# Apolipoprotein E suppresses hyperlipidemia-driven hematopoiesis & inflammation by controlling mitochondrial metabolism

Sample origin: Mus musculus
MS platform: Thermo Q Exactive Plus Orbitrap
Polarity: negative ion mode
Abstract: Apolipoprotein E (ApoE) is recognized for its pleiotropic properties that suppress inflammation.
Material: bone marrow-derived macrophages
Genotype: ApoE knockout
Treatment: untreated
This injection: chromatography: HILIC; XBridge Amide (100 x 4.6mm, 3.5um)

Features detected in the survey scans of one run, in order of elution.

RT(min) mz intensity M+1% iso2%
8.90 105.0193 5.2e5 - -
8.90 269.0876 3.8e5 - -
8.90 271.1034 3.5e5 - -
8.90 384.9556 3.1e5 - -
8.90 296.1352 2.6e5 - -
8.90 303.9877 2.0e5 - -
8.90 401.9650 1.7e5 - -
8.90 196.9946 1.3e5 - -
8.90 393.8942 8.5e4 - -
8.90 124.0254 8.1e4 - -
8.90 118.0412 4.2e4 - -
8.92 417.9391 7.3e5 11 27
8.92 168.0666 3.7e5 - -
8.92 156.9392 3.2e5 - -
8.92 339.0702 2.9e5 - -
8.92 515.9155 2.9e5 - -
8.92 253.0929 2.3e5 - -
8.92 321.9593 1.9e5 - -
8.92 212.0330 1.9e5 - -
8.92 114.9364 1.8e5 - -
8.92 301.1407 1.6e5 - -
8.92 195.0873 1.2e5 - -
8.92 499.9419 1.0e5 - -
8.92 311.0918 9.5e4 - -
8.92 223.0823 6.0e4 - -
8.92 141.0245 5.6e4 - -
8.92 126.0305 4.6e4 - -
8.95 207.0663 9.1e5 9 -
8.95 157.0625 3.6e5 - -
8.95 314.9803 3.0e5 - -
8.95 157.0052 1.8e5 - -
8.95 133.0524 1.6e5 - -
8.95 412.9577 1.4e5 - -
8.95 517.9136 1.1e5 - -
8.95 613.8955 9.0e4 - -
8.95 109.0407 4.9e4 - -
8.95 89.1121 4.6e4 - -
8.98 157.0430 4.6e5 - -
8.98 187.0016 4.3e5 - -
8.98 136.9418 1.1e5 - -
8.98 119.0305 9.4e4 - -
8.98 228.0643 8.9e4 - -
8.98 110.8991 8.6e4 - -
8.98 144.9735 7.9e4 - -
8.98 202.9964 7.1e4 - -
8.98 147.9469 6.6e4 - -
8.98 312.9267 5.6e4 - -
8.98 410.9041 4.9e4 - -
8.98 119.0700 4.3e4 - -
8.98 197.0223 4.1e4 - -
9.01 336.9713 1.0e6 11 15
9.01 156.9963 9.9e5 - -
9.01 180.0878 6.9e5 - -
9.01 156.9997 6.0e5 - -
9.01 120.0384 5.3e5 - -
9.01 157.0450 5.1e5 - -
9.01 156.9803 2.6e5 - -
9.01 156.5846 2.6e5 - -
9.01 532.9246 2.1e5 - -
9.01 426.8781 2.1e5 - -
9.01 97.9769 1.4e5 - -
9.01 160.9929 1.4e5 - -
9.01 108.9020 1.4e5 - -
9.01 428.8756 1.3e5 - -
9.01 158.9821 9.9e4 - -
9.01 139.9759 9.3e4 - -
9.01 630.9044 8.9e4 - -
9.01 526.8524 7.8e4 - -
9.01 240.9521 6.6e4 - -
9.01 159.9653 6.2e4 - -
9.01 746.8556 5.7e4 - -
9.01 97.0406 4.3e4 - -
9.04 434.9487 4.9e5 14 19
9.04 157.1959 4.1e5 - -
9.04 646.8790 3.3e5 - -
9.04 230.9234 3.1e5 - -
9.04 157.3973 3.1e5 - -
9.04 124.0404 2.7e5 - -
9.04 648.8774 1.7e5 - -
9.04 156.7884 1.6e5 - -
9.04 232.9207 1.5e5 - -
9.04 214.0487 1.1e5 - -
9.04 186.0173 9.9e4 - -
9.04 454.9187 7.9e4 - -
9.04 156.0787 7.3e4 - -
9.04 216.9949 3.8e4 - -
9.04 88.9941 3.8e4 - -
9.06 548.8985 8.1e5 16 36
9.06 156.9372 5.4e5 - -
9.06 156.9828 5.3e5 - -
9.06 328.9009 4.5e5 8 53
9.06 157.0036 1.8e5 - -
9.06 143.9706 1.2e5 - -
9.06 156.9766 1.1e5 - -
9.06 156.9729 9.8e4 - -
9.06 168.9911 9.3e4 - -
9.06 510.9337 8.4e4 - -
9.06 258.9639 4.7e4 - -
9.06 107.0349 4.4e4 - -
9.09 173.0820 4.2e5 - -
9.09 277.0332 3.5e5 - -
9.09 533.0082 3.5e5 17 24
9.09 156.5868 2.4e5 - -
9.09 299.0025 1.9e5 - -
9.09 157.3993 1.8e5 - -
9.09 179.0632 1.7e5 - -
9.09 375.0107 1.4e5 - -
9.09 524.8542 1.3e5 - -
9.09 60.0188 1.2e5 - -
9.09 157.0076 1.2e5 - -
9.09 356.9410 1.1e5 - -
9.09 157.1343 1.1e5 - -
9.09 630.9882 1.0e5 - -
9.09 338.9297 9.7e4 - -
9.09 410.9873 9.6e4 - -
9.09 178.9915 7.3e4 - -
9.09 552.8944 5.8e4 - -
9.09 728.8826 5.2e4 - -
9.09 99.0451 4.8e4 - -
9.09 188.9997 4.2e4 - -
9.09 728.9665 4.2e4 - -
9.09 89.0148 3.3e4 - -
9.12 156.7848 2.4e5 - -
9.12 187.0612 2.1e5 - -
9.12 179.0644 2.1e5 - -
9.12 179.0478 1.8e5 18 -
9.12 119.0395 1.1e5 - -
9.12 89.0280 1.1e5 - -
9.12 95.0139 1.0e5 - -
9.12 181.0288 8.8e4 - -
9.12 419.0579 8.0e4 - -
9.12 304.0519 7.3e4 - -
9.12 139.0513 6.8e4 - -
9.12 83.0142 6.7e4 - -
9.12 241.1194 5.2e4 - -
9.12 118.9999 4.3e4 - -
9.12 179.3055 4.0e4 - -
9.12 323.1171 3.5e4 - -
9.12 118.9876 3.3e4 - -
9.15 217.0115 3.7e5 - -
9.15 157.0122 2.0e5 - -
9.15 156.9673 2.0e5 - -
9.15 133.0524 1.9e5 - -
9.15 290.0880 1.8e5 - -
9.15 222.0620 1.1e5 - -
9.15 359.1199 1.0e5 - -
9.15 148.0073 7.7e4 - -
9.15 233.0866 7.4e4 - -
9.15 147.0673 6.3e4 - -
9.15 315.0073 4.1e4 - -
9.15 150.0564 3.3e4 - -
9.18 131.0351 9.6e5 5 -
9.18 149.0456 8.0e5 - -
9.18 85.0299 5.0e5 - -
9.18 125.0245 2.1e5 - -
9.18 281.0698 1.0e5 - -
9.18 313.0098 9.8e4 - -
9.18 281.1079 9.5e4 - -
9.18 236.9713 4.9e4 - -
9.21 102.0560 1.8e5 - -
9.21 299.0984 1.0e5 - -
9.21 87.0454 4.5e4 - -
9.21 158.0462 4.2e4 - -
9.23 65.0145 9.4e5 - -
9.23 315.0935 7.2e5 - -
9.23 225.0535 5.2e5 - -
9.23 221.0667 4.1e5 10 -
9.23 225.0616 2.0e5 - -
9.23 177.0407 1.8e5 - -
9.23 125.0180 1.3e5 - -
9.23 342.1199 1.2e5 - -
9.23 255.0724 1.2e5 - -
9.23 121.0139 1.2e5 - -
9.23 304.0709 1.1e5 - -
9.23 72.9932 8.6e4 - -
9.23 96.0091 6.9e4 - -
9.23 132.0305 6.6e4 - -
9.23 283.1035 6.0e4 - -
9.23 114.0197 5.8e4 - -
9.23 186.0772 5.4e4 - -
9.23 117.0013 4.4e4 - -
9.23 296.1351 3.4e4 - -
9.26 83.0254 5.3e5 - -
9.26 123.9021 4.6e5 - -
9.26 61.9883 3.8e5 - -
9.26 278.1245 3.7e5 - -
9.26 173.0043 2.9e5 - -
9.26 217.0480 2.8e5 - -
9.26 275.0538 2.8e5 - -
9.26 135.9712 1.6e5 - -
9.26 130.9572 1.4e5 - -
9.26 188.0931 1.2e5 - -
9.26 416.0226 1.2e5 - -
9.26 160.9115 1.1e5 - -
9.26 175.0014 1.0e5 - -
9.26 125.0973 9.5e4 - -
9.26 127.8974 8.7e4 - -
9.26 141.0777 8.3e4 - -
9.26 132.0667 7.3e4 - -
9.26 201.0768 7.1e4 - -
9.26 128.0102 5.6e4 - -
9.26 120.0568 5.4e4 - -
9.26 65.9985 4.6e4 - -
9.26 126.0309 4.4e4 - -
9.29 215.0150 8.5e5 - -
9.29 209.0795 5.4e5 - -
9.29 243.0274 2.4e5 - -
9.29 418.9744 2.2e5 - -
9.29 157.0505 1.6e5 - -
9.29 295.0856 1.4e5 - -
9.29 773.8542 1.4e5 - -
9.29 279.0042 9.7e4 - -
9.29 833.8758 9.2e4 - -
9.29 367.0890 7.2e4 - -
9.29 205.0717 6.8e4 - -
9.29 516.9508 5.5e4 - -
9.32 221.0307 8.9e5 - -
9.32 241.0304 6.6e5 - -
9.32 321.0806 5.4e5 - -
9.32 267.0904 4.4e5 - -
9.32 180.0416 2.0e5 - -
9.32 180.0379 1.9e5 - -
9.32 120.0166 1.9e5 - -
9.32 133.0524 1.8e5 - -
9.32 296.9527 1.3e5 - -
9.32 261.0595 1.3e5 - -
9.32 307.0673 1.2e5 - -
9.32 351.1119 1.2e5 - -
9.32 281.0518 6.7e4 - -
9.35 141.0061 9.9e5 - -
9.35 141.0043 6.1e5 - -
9.35 299.0064 3.1e5 - -
9.35 117.9755 2.1e5 - -
9.35 143.9916 1.7e5 - -
9.35 210.0387 1.6e5 - -
9.35 94.9251 1.4e5 - -
9.37 404.0043 4.6e5 - -
9.37 381.0095 3.0e5 - -
9.37 120.0204 1.1e5 - -
9.40 212.0903 2.8e5 - -
9.40 283.0287 2.6e5 - -
9.43 141.3618 7.2e5 - -
9.43 232.9790 2.7e5 - -
9.43 198.0751 2.5e5 - -
9.43 463.0125 2.4e5 - -
9.43 365.0320 2.2e5 - -
9.45 82.0033 5.4e5 - -
9.45 537.0161 4.3e5 - -
9.45 305.1698 3.6e5 - -
9.45 253.0307 2.5e5 - -
9.45 141.7991 2.4e5 - -
9.45 387.2360 2.4e5 - -
9.45 304.8305 2.4e5 - -
9.45 692.9949 2.2e5 - -
9.45 417.0371 2.0e5 - -
9.45 241.0118 1.8e5 - -
9.48 209.0043 9.3e5 - -
9.48 690.9984 5.2e5 - -
9.48 528.9845 4.1e5 - -
9.48 140.9923 2.8e5 - -
9.48 305.0830 1.8e5 - -
9.51 373.0109 1.0e6 - -
9.51 608.9918 7.6e5 19 -
9.51 200.9728 5.2e5 - -
9.51 304.9996 4.0e5 - -
9.51 222.9288 3.9e5 - -
9.51 155.0323 2.8e5 - -
9.51 447.0353 2.0e5 - -
9.51 468.7539 1.6e5 - -
9.51 70.4515 1.2e5 - -
9.54 223.1115 4.0e5 - -
9.54 140.9816 3.6e5 - -
9.54 469.0575 3.2e5 - -
9.54 140.9889 2.6e5 - -
9.54 197.0933 2.0e5 - -
9.54 135.0201 2.0e5 - -
9.54 88.5623 1.2e5 - -
9.56 82.0034 5.6e5 - -
9.56 304.9945 2.7e5 - -
9.56 335.0342 2.2e5 - -
9.56 469.0744 2.2e5 - -
9.56 786.0236 1.4e5 - -
9.59 744.0184 4.5e5 - -
9.59 245.0430 4.3e5 - -
9.59 386.9930 4.3e5 - -
9.59 141.0523 3.0e5 - -
9.59 304.8270 2.7e5 - -
9.59 222.9837 2.4e5 - -
9.59 305.2157 2.4e5 - -
9.59 304.9633 2.2e5 - -
9.62 838.5530 9.3e5 - -
9.62 387.0057 7.1e5 - -
9.62 799.0520 5.3e5 - -
9.62 211.0825 2.9e5 - -
9.62 306.1256 2.4e5 - -
9.62 226.0278 1.8e5 - -
9.62 120.0166 1.7e5 - -
9.62 256.2367 1.5e5 - -
9.64 223.0109 1.0e6 - -
9.64 455.0140 6.4e5 - -
9.64 757.0486 4.3e5 - -
9.64 222.9316 4.1e5 - -
9.64 304.8769 3.8e5 - -
9.64 805.0341 3.5e5 - -
9.64 610.9921 3.3e5 - -
9.64 141.8005 3.2e5 - -
9.64 305.5776 3.0e5 - -
9.64 305.2199 2.8e5 - -
9.64 223.0015 2.8e5 - -
9.64 527.9911 2.6e5 - -
9.64 785.5241 2.4e5 - -
9.64 223.7089 2.4e5 - -
9.64 701.0284 2.0e5 - -
9.64 388.6022 1.8e5 - -
9.67 173.0822 6.8e5 - -
9.67 469.0018 5.6e5 - -
9.67 813.0203 5.2e5 - -
9.67 764.0335 4.3e5 - -
9.67 322.0006 3.5e5 - -
9.67 550.9877 3.4e5 - -
9.67 404.9991 3.1e5 - -
9.67 223.0379 2.9e5 - -
9.67 773.0030 2.5e5 - -
9.67 136.9916 2.5e5 - -
9.67 619.0226 2.4e5 - -
9.67 140.6111 1.6e5 - -
9.70 108.0125 5.8e5 - -
9.70 354.0223 5.1e5 - -
9.70 436.0254 4.2e5 - -
9.70 272.0187 3.8e5 - -
9.70 308.0311 3.4e5 - -
9.70 232.9788 1.6e5 - -
9.70 88.5632 1.6e5 - -
9.70 92.0346 1.4e5 - -
9.73 305.1653 3.8e5 - -
9.73 518.0279 2.9e5 - -
9.73 322.9950 2.8e5 - -
9.73 222.8977 2.6e5 - -
9.73 221.0307 1.5e5 - -
9.75 846.0384 2.8e5 - -
9.81 218.0106 6.4e5 - -
9.81 744.0687 5.4e5 - -
9.81 141.0308 4.6e5 - -
9.81 141.0015 4.6e5 - -
9.81 704.0882 1.9e5 - -
9.81 305.0847 1.9e5 - -
9.81 62.1870 1.0e5 - -
9.83 368.0638 9.3e5 - -
9.83 212.0655 9.2e5 - -
9.83 308.0422 8.9e5 - -
9.83 662.0644 8.9e5 26 -
9.83 376.0718 3.9e5 - -
9.83 458.0747 3.2e5 - -
9.83 223.1427 2.8e5 - -
9.83 826.0719 2.5e5 - -
9.83 450.0667 2.4e5 - -
9.83 241.0305 1.8e5 - -
9.86 304.9996 5.5e5 - -
9.86 223.0054 5.0e5 - -
9.86 294.0684 4.3e5 - -
9.86 130.0622 3.6e5 - -
9.86 140.2414 2.7e5 - -
9.86 299.0059 1.8e5 - -
9.86 158.9099 1.6e5 - -
9.86 70.4513 1.3e5 - -
9.86 61.9882 1.2e5 - -
9.89 82.0033 5.6e5 - -
9.89 223.1095 4.2e5 - -
9.89 305.2161 2.4e5 - -
9.94 446.0638 9.4e5 - -
9.94 528.0659 7.2e5 - -
9.94 140.2394 5.2e5 - -
9.94 141.8013 4.8e5 - -
9.94 222.9824 2.4e5 - -
9.94 141.0481 2.2e5 - -
9.94 387.8190 1.9e5 - -
9.94 692.9951 1.9e5 - -
9.94 97.0265 1.9e5 - -
9.94 304.4665 1.8e5 - -
9.94 627.0210 1.3e5 - -
9.97 610.0727 6.0e5 - -
9.97 140.8946 4.8e5 - -
9.97 386.8171 2.6e5 - -
9.97 135.0200 2.5e5 - -
9.97 304.9625 2.4e5 - -
9.97 120.0166 1.4e5 - -
10.02 692.0770 3.1e5 - -
10.02 846.5403 2.3e5 - -
10.02 128.0046 1.6e5 - -
10.02 64.8084 1.0e5 - -
10.05 717.0476 1.1e6 - -
10.05 223.0347 5.6e5 - -
10.05 387.0600 3.9e5 - -
10.05 140.9802 3.8e5 - -
10.05 387.2304 3.0e5 - -
10.05 469.0743 2.3e5 - -
10.05 469.3043 1.5e5 - -
10.08 387.0057 7.3e5 - -
10.08 305.0467 5.4e5 - -
10.08 131.0350 4.9e5 - -
